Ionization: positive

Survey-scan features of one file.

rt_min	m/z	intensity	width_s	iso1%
2.90	501.293	4.8e3	2	-
2.90	703.485	4.8e3	4	-
2.90	697.658	4.3e3	5	-
2.90	554.027	4.1e3	1	-
2.90	706.876	2.2e4	2	53
2.90	706.625	1.7e4	2	109
2.90	565.706	1.2e4	2	-
2.90	685.512	1.1e4	2	-
2.90	503.890	1.1e4	3	-
2.90	565.911	8.3e3	2	-
2.90	503.688	7.5e3	2	-
2.90	504.094	6.8e3	3	-
2.90	716.374	6.5e3	2	-
2.90	716.612	5.9e3	2	-
2.90	629.610	5.6e3	3	-
2.90	672.157	5.5e3	2	-
2.90	942.494	5.3e3	2	-
2.90	573.096	5.1e3	2	-
2.90	629.860	4.3e3	3	-
2.90	668.815	4.1e3	2	-
2.90	716.110	4.1e3	2	-
2.91	438.588	5.5e3	2	-
2.91	671.950	5.2e3	2	-
2.91	717.371	5.0e3	2	-
2.91	837.189	4.2e3	4	-
2.91	716.963	6.2e3	2	-
2.91	503.304	5.0e3	2	-
2.91	697.821	4.9e3	5	-
2.91	541.581	4.8e3	1	95
2.91	837.587	4.7e3	6	-
2.91	442.232	4.6e3	1	-
2.91	445.258	4.2e3	2	-
2.92	308.127	2.4e4	2	33
2.92	494.277	1.1e4	1	51
2.92	329.855	8.8e3	2	-
2.92	697.992	7.1e3	5	-
2.92	599.282	5.1e3	3	-
2.92	837.392	5.0e3	5	-
2.92	532.754	4.8e3	2	73
2.92	380.222	4.1e3	2	-
2.92	255.945	1.2e4	12	-
2.92	573.639	7.8e3	1	71
2.93	627.677	1.3e4	2	93
2.93	640.329	5.7e3	2	-
2.93	480.499	4.1e3	2	-
2.93	480.749	4.1e3	2	-
2.93	331.651	4.0e3	2	-
2.93	640.133	4.0e3	2	-
2.93	505.263	1.2e4	2	26
2.93	705.396	9.6e3	2	72
2.93	471.760	7.4e3	2	-
2.93	738.366	5.1e3	3	67
2.93	698.326	5.0e3	5	-
2.93	462.972	4.8e3	2	-
2.93	564.819	4.7e3	1	-
2.94	471.907	2.1e4	2	88
2.94	604.318	1.7e4	2	101
2.94	474.976	1.4e4	2	50
2.94	707.352	1.3e4	2	60
2.94	632.965	9.0e3	2	-
2.94	484.553	7.3e3	2	87
2.94	698.155	6.3e3	4	-
2.94	528.790	4.6e3	2	-
2.94	419.718	4.4e3	2	-
2.94	363.668	4.4e3	2	-
2.94	731.824	1.7e4	2	79
2.94	728.819	1.6e4	2	80
2.94	520.736	1.5e4	2	-
2.94	475.222	1.4e4	2	-
2.94	520.486	1.3e4	2	79
2.94	693.641	1.2e4	2	120
2.94	473.565	8.8e3	2	88
2.94	739.806	7.1e3	2	-
2.94	621.836	5.6e3	2	76
2.94	742.818	5.5e3	2	90
2.94	633.636	5.3e3	2	-
2.94	370.673	5.3e3	2	-
2.94	273.951	5.2e3	6	-
2.94	443.203	4.7e3	2	72
2.94	719.348	4.2e3	2	88
2.94	126.992	4.1e3	7	-
2.95	720.833	2.0e4	2	84
2.95	514.805	2.0e4	2	57
2.95	441.268	9.5e3	2	45
2.95	661.320	7.3e3	2	-
2.95	516.478	6.9e3	2	-
2.95	480.893	6.7e3	2	84
2.95	435.194	6.7e3	2	-
2.95	643.000	6.3e3	2	102
2.95	618.830	6.2e3	3	64
2.95	645.601	5.3e3	2	-
2.95	516.274	5.3e3	3	-
2.95	498.867	5.0e3	2	-
2.95	516.675	5.0e3	2	-
2.95	434.218	4.3e3	2	-
2.95	374.653	4.3e3	2	-
2.95	147.034	4.0e3	15	-
2.95	648.335	1.8e4	2	99
2.95	503.763	1.8e4	2	56
2.95	579.920	9.7e3	2	94
2.95	602.529	7.0e3	2	-
2.95	600.860	6.8e3	2	-
2.95	371.522	6.2e3	2	-
2.95	435.446	5.6e3	2	-
2.95	413.222	4.8e3	2	-
2.95	482.500	4.0e3	2	58
2.96	422.557	1.0e4	2	62
2.96	567.500	8.2e3	2	-
2.96	755.664	5.2e3	2	115
2.96	548.531	4.6e3	2	-
2.96	625.492	4.0e3	2	-
2.96	244.181	1.5e4	2	-
2.96	803.320	8.9e3	2	79
2.96	487.353	8.0e3	2	-
2.96	235.175	7.0e3	2	-
2.96	358.272	5.3e3	2	-
2.97	384.210	1.7e4	2	60
2.97	575.807	1.3e4	2	59
2.97	544.517	5.9e3	2	-
2.97	396.861	4.5e3	2	58
2.97	569.313	1.7e4	2	-
2.97	616.715	1.4e4	2	-
2.97	616.907	1.3e4	2	-
2.97	770.634	1.2e4	2	51
2.97	609.721	1.1e4	2	-
2.97	616.510	8.7e3	2	-
2.97	617.112	8.0e3	3	-
2.97	770.376	6.7e3	2	143
2.97	574.803	6.3e3	2	-
2.97	766.638	5.2e3	2	-
2.97	766.063	4.9e3	3	-
2.97	497.260	4.5e3	2	-
2.97	765.916	4.4e3	3	-
2.97	322.721	4.1e3	2	-
2.98	609.521	2.3e4	2	-
2.98	508.778	8.5e3	3	-
2.98	782.798	6.8e3	3	-
2.98	893.406	5.1e3	3	-
2.98	618.088	4.7e3	2	-
2.98	515.938	4.2e3	2	-
2.98	521.614	4.0e3	2	-
2.98	628.332	2.5e4	2	-
2.98	652.687	2.0e4	2	112
2.98	628.083	1.9e4	2	98
2.98	837.103	9.9e3	2	134
2.98	637.823	9.4e3	2	-
2.98	543.350	9.4e3	2	-
2.98	782.594	8.3e3	2	-
2.98	917.452	7.6e3	2	105
2.98	782.993	6.6e3	2	-
2.98	638.071	6.4e3	2	-
2.98	426.250	6.2e3	2	-
2.98	434.987	6.1e3	2	38
2.98	653.687	5.7e3	3	-
2.98	579.639	5.6e3	2	99
2.98	435.235	5.4e3	2	-
2.98	523.943	5.2e3	2	-
2.98	849.985	5.0e3	2	41
2.98	499.502	4.8e3	2	-
2.98	792.644	4.5e3	3	-
2.98	510.258	4.5e3	2	-
2.98	510.662	4.4e3	2	-
2.98	436.218	4.3e3	2	-
2.98	792.503	4.0e3	2	-
2.99	468.714	1.6e4	2	64
2.99	575.303	9.7e3	3	84
2.99	624.619	9.6e3	2	95
2.99	510.461	6.9e3	2	-
2.99	705.734	6.5e3	2	-
2.99	666.349	6.0e3	4	-
2.99	441.294	4.7e3	2	51
2.99	375.376	4.5e3	2	-
2.99	666.546	4.5e3	2	-
3.00	674.859	7.1e3	2	-
3.00	675.109	5.7e3	2	-
3.00	680.356	5.4e3	3	90
3.00	524.267	4.5e3	1	-
3.00	257.979	4.4e3	2	-
3.00	622.297	4.4e3	1	-
3.00	381.849	1.2e4	2	-
3.00	572.275	9.8e3	2	62
3.00	437.252	7.3e3	2	-
3.00	654.869	5.9e3	2	68
3.01	668.314	7.4e3	2	-
3.01	583.082	4.7e3	3	81
3.01	468.243	4.5e3	2	-
3.01	694.182	4.4e3	2	-
3.01	835.139	4.3e3	2	-
3.01	742.749	4.1e3	2	-
3.01	648.380	2.0e4	2	-
3.01	414.710	1.2e4	2	-
3.01	414.960	9.5e3	3	-
3.01	508.023	6.4e3	3	-
3.01	668.517	5.7e3	2	-
3.01	742.951	5.4e3	2	-
3.01	828.396	5.3e3	2	-
3.01	820.421	4.9e3	2	72
3.01	610.013	4.7e3	2	-
3.01	411.185	4.1e3	2	-
3.02	316.055	2.4e4	2	-
3.02	198.940	1.9e4	2	-
3.02	188.919	1.3e4	1	-
3.02	273.956	1.1e4	10	-
3.02	280.094	7.8e3	2	-
3.02	552.611	2.0e4	2	-
3.02	496.279	1.6e4	2	71
3.02	279.092	8.3e3	11	-
3.02	482.216	7.8e3	3	63
3.02	507.775	7.8e3	3	-
3.02	272.933	7.5e3	3	-
3.02	743.909	6.1e3	2	72
3.02	705.332	6.0e3	4	-
3.02	570.555	4.6e3	2	-
3.02	710.001	4.2e3	3	-
3.03	955.389	1.5e4	2	90
3.03	375.519	5.4e3	3	70
3.03	710.160	5.4e3	3	68
3.03	974.362	4.9e3	2	-
3.03	821.931	4.8e3	2	-
3.03	656.754	4.5e3	2	-
3.03	637.265	4.1e3	4	-
3.03	554.795	4.1e3	1	-
3.03	627.796	2.3e4	3	59
3.03	616.805	2.0e4	2	66
3.03	624.787	1.4e4	2	72
3.03	649.914	1.4e4	3	92
3.03	422.183	1.1e4	2	67
3.03	396.886	1.1e4	2	51
3.03	404.209	9.9e3	2	74
3.03	809.700	9.7e3	4	203
3.03	667.278	7.4e3	2	-
3.03	595.074	7.0e3	2	-
3.03	565.785	6.9e3	2	-
3.03	694.173	6.1e3	3	-
3.03	646.326	5.9e3	2	-
3.03	816.194	4.1e3	4	95
3.04	608.387	2.5e4	2	23
3.04	553.951	1.5e4	2	-
3.04	613.339	1.3e4	2	-
3.04	760.879	8.7e3	3	88
3.04	501.944	8.2e3	2	-
3.04	554.625	6.8e3	3	-
3.04	902.928	5.6e3	2	94
3.04	655.630	5.5e3	2	103
3.04	545.295	5.1e3	3	-
3.04	628.794	4.9e3	2	-
3.04	492.229	4.3e3	2	-
3.04	615.285	4.1e3	3	-
3.04	491.972	4.0e3	2	-
3.04	809.867	1.6e4	2	133
3.04	694.461	1.5e4	3	-
3.04	694.320	1.1e4	3	-
3.04	694.742	1.0e4	3	-
3.04	971.833	9.8e3	3	-
3.04	972.036	9.3e3	3	-
3.04	971.635	8.1e3	4	-
3.04	646.184	4.2e3	2	-
3.05	694.603	1.5e4	3	-
3.05	972.236	7.7e3	3	-
3.05	565.271	7.5e3	3	48
3.05	840.710	6.6e3	4	231
3.05	720.761	4.6e3	3	-
3.05	695.032	4.5e3	3	-
3.05	694.885	6.5e3	3	-
3.05	972.436	4.7e3	3	-
3.06	840.875	1.1e4	3	125
3.06	720.897	8.2e3	4	-
3.06	810.694	7.5e3	3	-
3.06	646.838	7.5e3	2	56
3.06	779.893	7.4e3	2	73
3.06	399.939	4.5e3	2	-
3.06	394.525	4.4e3	2	94
3.06	393.673	4.2e3	2	-
3.06	719.384	2.1e4	3	111
3.06	540.542	1.9e4	2	-
3.06	697.362	1.8e4	2	31
3.06	572.310	1.4e4	2	65
3.06	721.185	1.0e4	3	-
3.06	549.533	9.4e3	2	-
3.06	549.280	8.0e3	3	72
3.06	701.858	7.8e3	2	87
3.06	272.936	7.3e3	2	-
3.06	439.824	6.4e3	2	-
3.06	747.379	6.3e3	3	-
3.06	721.465	6.2e3	3	-
3.06	523.794	5.2e3	2	-
3.06	733.946	4.8e3	2	-
3.06	732.034	4.8e3	2	106
3.06	733.747	4.7e3	2	-
3.06	439.624	4.5e3	2	-
3.06	126.990	4.4e3	4	-
3.07	692.403	2.1e4	2	28
3.07	719.378	1.9e4	3	122
3.07	721.321	9.6e3	3	-
3.08	531.001	6.0e3	2	-
3.08	590.234	5.5e3	2	-
3.08	636.328	4.8e3	2	-
3.08	185.022	4.1e3	13	-
3.08	722.121	9.0e3	2	47
3.08	571.263	9.0e3	2	62
3.08	606.807	8.9e3	2	89
3.08	393.825	6.7e3	2	64
3.08	848.434	5.1e3	2	-
3.08	491.941	4.8e3	2	86
3.08	597.082	4.4e3	2	-
3.08	147.037	4.1e3	4	-
3.09	605.887	2.3e4	2	-
3.09	756.602	2.0e4	2	58
3.09	605.486	1.7e4	2	-
3.09	556.989	1.5e4	3	69
3.09	422.513	1.3e4	3	64
3.09	303.822	1.2e4	2	49
3.09	633.261	1.0e4	2	64
3.09	455.229	9.4e3	2	-
3.09	397.219	8.3e3	3	-
3.09	595.563	8.2e3	2	91
3.09	722.374	8.0e3	2	-
3.09	447.597	7.5e3	1	65
3.09	766.597	7.1e3	3	58
3.09	307.652	6.8e3	2	-
3.09	625.780	5.1e3	2	-
3.09	307.902	5.0e3	2	-
3.09	333.826	5.0e3	2	-
3.09	423.186	4.8e3	2	-
3.09	757.355	2.1e4	2	-
3.09	652.410	1.9e4	2	27
3.09	606.080	1.6e4	3	-
3.09	766.344	8.5e3	2	72
3.09	404.872	8.5e3	2	67
3.09	397.213	7.7e3	2	65
3.09	613.478	7.2e3	2	-
3.09	794.751	7.2e3	2	-
3.09	757.853	5.4e3	2	-
3.09	447.242	4.6e3	2	-
3.09	417.187	4.4e3	2	-
3.10	657.363	9.8e3	3	-
3.10	545.257	6.6e3	2	-
3.10	726.666	5.8e3	2	126
3.10	539.300	1.1e4	2	93
3.10	650.682	5.9e3	2	-
3.10	385.674	5.8e3	3	-
3.10	794.427	4.1e3	3	81
3.11	643.101	2.5e4	2	-
3.11	803.369	2.2e4	2	68
3.11	642.899	2.2e4	2	13
3.11	803.615	2.2e4	2	-
3.11	642.699	1.5e4	2	38
3.11	803.117	1.3e4	2	74
3.11	640.311	1.3e4	2	40
3.11	643.500	1.1e4	2	-
3.11	590.821	1.0e4	2	-
3.11	401.273	9.4e3	2	-
3.11	732.390	8.6e3	2	38
3.11	640.062	8.3e3	2	121
3.11	726.834	8.2e3	2	118
3.11	629.300	7.7e3	2	72
3.11	272.936	7.5e3	6	-
3.11	650.487	6.7e3	2	-
3.11	402.931	6.7e3	2	-
3.11	853.403	6.4e3	2	-
3.11	813.102	6.4e3	2	-
3.11	812.860	5.7e3	3	-
3.11	650.893	5.5e3	1	-
3.11	218.151	5.1e3	13	-
3.11	853.741	4.9e3	3	-
3.11	714.593	4.5e3	2	-
3.11	714.851	4.3e3	3	-
3.11	651.091	4.0e3	2	-
3.11	243.206	1.5e4	3	-
3.11	536.572	1.4e4	2	79
3.11	687.084	6.8e3	3	-
3.11	402.680	6.8e3	2	55
3.11	537.242	6.4e3	2	-
3.11	686.573	6.0e3	2	-
3.11	591.771	4.3e3	2	104
3.12	736.431	2.0e4	2	31
3.12	741.381	1.4e4	2	39
3.12	675.350	1.0e4	2	49
3.12	686.825	8.9e3	2	61
3.12	279.092	7.9e3	4	-
3.12	675.098	6.9e3	2	95
3.12	592.017	6.0e3	2	-
3.12	368.722	5.7e3	2	32
3.12	326.827	1.7e4	2	61
3.12	489.733	1.5e4	2	52
3.12	741.390	1.5e4	2	37
3.12	940.504	1.0e4	2	46
3.12	680.356	8.7e3	3	41
3.12	955.414	5.3e3	2	43
3.12	481.752	4.9e3	2	-
3.13	680.363	8.2e3	3	-
3.13	505.171	6.8e3	2	49
3.13	816.364	6.1e3	3	46
3.13	497.185	5.8e3	2	-
3.13	521.280	5.8e3	2	54
3.13	337.118	4.7e3	2	-
3.13	255.945	1.2e4	4	-
3.13	497.727	5.7e3	2	75
3.13	467.222	5.3e3	2	54
3.14	561.307	1.5e4	2	29
